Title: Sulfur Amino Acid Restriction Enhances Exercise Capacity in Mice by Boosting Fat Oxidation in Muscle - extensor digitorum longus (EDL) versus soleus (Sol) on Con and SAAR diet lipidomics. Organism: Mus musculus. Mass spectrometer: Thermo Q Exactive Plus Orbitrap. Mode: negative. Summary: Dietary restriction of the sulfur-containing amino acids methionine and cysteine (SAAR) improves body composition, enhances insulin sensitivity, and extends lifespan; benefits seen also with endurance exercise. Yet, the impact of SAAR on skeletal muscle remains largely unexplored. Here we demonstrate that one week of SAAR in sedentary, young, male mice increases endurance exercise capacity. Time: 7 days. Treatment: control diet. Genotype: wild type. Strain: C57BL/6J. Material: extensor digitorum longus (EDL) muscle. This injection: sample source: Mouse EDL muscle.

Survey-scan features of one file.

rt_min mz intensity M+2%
14.11 687.311 2.9e5 -
14.11 460.330 2.6e5 -
14.11 682.285 2.5e5 -
14.11 940.609 2.3e5 -
14.11 456.270 1.8e5 -
14.11 593.588 1.8e5 -
14.11 820.509 1.7e5 -
14.11 556.301 1.6e5 -
14.11 742.667 1.5e5 -
14.11 536.294 1.2e5 -
14.11 949.767 1.2e5 -
14.11 646.484 1.1e5 -
14.13 720.497 6.8e5 -
14.13 456.087 4.5e5 -
14.13 561.525 3.1e5 -
14.13 896.539 1.7e5 -
14.13 540.270 1.3e5 -
14.13 416.021 1.1e5 -
14.13 773.638 1.0e5 -
14.16 718.538 4.9e5 -
14.16 818.545 2.3e5 53
14.16 663.968 1.2e5 -
14.16 547.401 1.1e5 -
14.18 778.560 5.1e5 20
14.18 924.597 3.4e5 -
14.18 791.867 3.2e5 -
14.18 793.304 2.7e5 -
14.18 567.511 2.4e5 -
14.18 828.573 2.2e5 -
14.18 802.603 2.1e5 -
14.18 257.139 9.4e4 -
14.20 768.530 6.0e5 -
14.20 501.395 1.9e5 -
14.20 702.508 1.6e5 -
14.20 612.522 1.3e5 -
14.20 625.427 1.0e5 -
14.20 373.187 8.8e4 -
14.23 523.310 8.4e5 -
14.23 577.448 3.3e5 -
14.23 757.610 3.1e5 -
14.23 803.612 2.5e5 -
14.23 553.283 2.3e5 -
14.23 815.560 1.9e5 -
14.23 439.379 1.3e5 -
14.23 582.510 1.2e5 -
14.23 742.981 1.1e5 -
14.25 687.544 3.7e5 -
14.25 930.580 3.3e5 -
14.25 851.521 3.2e5 -
14.25 395.353 2.9e5 -
14.25 824.537 2.0e5 -
14.25 561.416 1.8e5 -
14.25 407.389 1.5e5 -
14.25 831.643 1.1e5 -
14.25 397.369 9.1e4 -
14.27 661.614 5.2e5 -
14.27 696.632 1.9e5 -
14.27 663.567 1.4e5 -
14.27 834.566 9.7e4 -
14.30 533.421 7.1e5 -
14.30 593.442 6.9e5 -
14.30 672.498 5.2e5 -
14.30 758.512 3.9e5 -
14.30 915.597 3.0e5 -
14.30 846.525 2.8e5 -
14.30 589.557 2.0e5 -
14.30 620.525 1.7e5 -
14.30 291.160 1.3e5 -
14.30 421.330 1.1e5 -
14.32 920.543 1.4e5 -
14.32 607.604 1.3e5 -
14.32 247.170 1.1e5 -
14.34 590.285 7.2e5 -
14.37 817.857 8.1e5 -
14.37 819.348 8.0e5 14
14.37 587.384 3.3e5 -
14.37 563.541 1.9e5 -
14.37 719.655 1.6e5 -
14.37 817.634 1.3e5 -
14.37 559.437 1.3e5 -
14.37 836.542 1.3e5 -
14.37 707.656 8.4e4 -
14.39 365.342 4.1e5 -
14.39 629.459 2.9e5 -
14.39 792.629 2.1e5 -
14.39 684.597 1.3e5 -
14.39 607.565 8.4e4 -
14.39 467.410 7.9e4 -
14.41 635.600 2.7e5 -
14.41 793.629 2.2e5 -
14.41 341.109 2.0e5 -
14.41 904.607 1.5e5 -
14.41 639.483 1.2e5 -
14.41 831.644 1.1e5 -
14.41 243.124 9.3e4 -
14.43 874.595 7.4e5 -
14.43 786.612 4.7e5 -
14.43 680.317 2.1e5 -
14.43 563.468 1.8e5 -
14.43 697.172 1.7e5 -
14.43 876.552 1.4e5 -
14.43 749.669 1.3e5 -
14.43 826.538 1.1e5 -
14.43 916.568 1.1e5 -
14.43 689.584 9.8e4 -
14.43 640.554 7.8e4 -
14.46 826.591 4.7e5 -
14.46 881.608 4.3e5 -
14.46 550.390 3.9e5 -
14.46 775.615 2.7e5 -
14.46 858.525 2.5e5 -
14.46 786.280 2.0e5 -
14.46 832.320 1.2e5 -
14.46 750.669 1.0e5 -
14.46 478.253 8.8e4 -
14.48 381.229 3.1e5 -
14.48 273.134 2.7e5 -
14.48 975.494 1.1e5 -
14.48 794.329 9.0e4 -
14.48 567.499 8.7e4 -
14.50 876.608 3.6e5 -
14.50 966.764 1.4e5 -
14.50 313.238 1.3e5 -
14.50 441.250 1.3e5 -
14.53 809.510 6.7e5 -
14.53 223.028 4.4e5 -
14.53 691.663 2.2e5 -
14.53 846.437 1.5e5 -
14.53 693.553 1.5e5 -
14.53 239.060 1.4e5 -
14.53 257.240 1.3e5 -
14.53 761.934 1.2e5 -
14.53 694.556 1.1e5 -
14.53 703.022 1.0e5 -
14.53 537.326 1.0e5 -
14.53 302.987 1.0e5 -
14.55 728.522 4.7e5 -
14.55 227.202 4.2e5 -
14.55 701.616 3.6e5 27
14.55 220.147 3.6e5 -
14.55 279.164 3.1e5 -
14.55 269.248 3.0e5 -
14.55 449.254 2.8e5 -
14.55 718.712 2.6e5 -
14.55 790.631 2.4e5 -
14.55 775.645 2.3e5 -
14.55 886.509 2.2e5 -
14.55 658.294 2.2e5 -
14.55 744.592 2.2e5 -
14.55 804.474 2.0e5 -
14.55 503.264 1.9e5 -
14.55 578.268 1.8e5 -
14.55 598.273 1.8e5 -
14.55 789.614 1.7e5 -
14.55 479.447 1.7e5 -
14.55 751.530 1.6e5 -
14.55 719.615 1.5e5 -
14.55 395.244 1.4e5 -
14.55 638.287 1.4e5 -
14.55 397.226 1.2e5 -
14.55 337.206 1.1e5 -
14.55 202.903 1.1e5 -
14.55 515.389 1.0e5 -
14.57 864.554 8.1e5 -
14.57 704.299 7.4e5 -
14.57 942.566 5.7e5 23
14.57 718.613 5.2e5 -
14.57 765.608 4.5e5 -
14.57 309.174 3.7e5 -
14.57 605.587 3.4e5 -
14.57 747.140 3.4e5 -
14.57 780.332 3.0e5 -
14.57 751.575 2.8e5 -
14.57 910.521 2.6e5 -
14.57 309.101 2.3e5 -
14.57 353.200 2.0e5 -
14.57 285.271 2.0e5 -
14.57 997.763 1.9e5 -
14.57 906.628 1.9e5 -
14.57 671.584 1.5e5 -
14.57 603.440 1.5e5 -
14.57 863.601 1.5e5 -
14.57 686.570 1.5e5 -
14.57 659.549 1.4e5 -
14.57 831.491 1.2e5 -
14.57 919.628 1.1e5 -
14.57 321.210 1.1e5 -
14.60 473.282 5.2e5 -
14.60 423.027 4.5e5 -
14.60 856.607 3.9e5 -
14.60 804.516 3.5e5 -
14.60 798.528 2.6e5 -
14.60 817.308 1.7e5 -
14.60 271.228 1.4e5 -
14.60 255.197 1.3e5 -
14.60 481.426 1.2e5 -
14.60 229.108 1.2e5 -
14.60 227.165 1.1e5 -
14.60 267.233 1.1e5 -
14.60 281.176 9.8e4 -
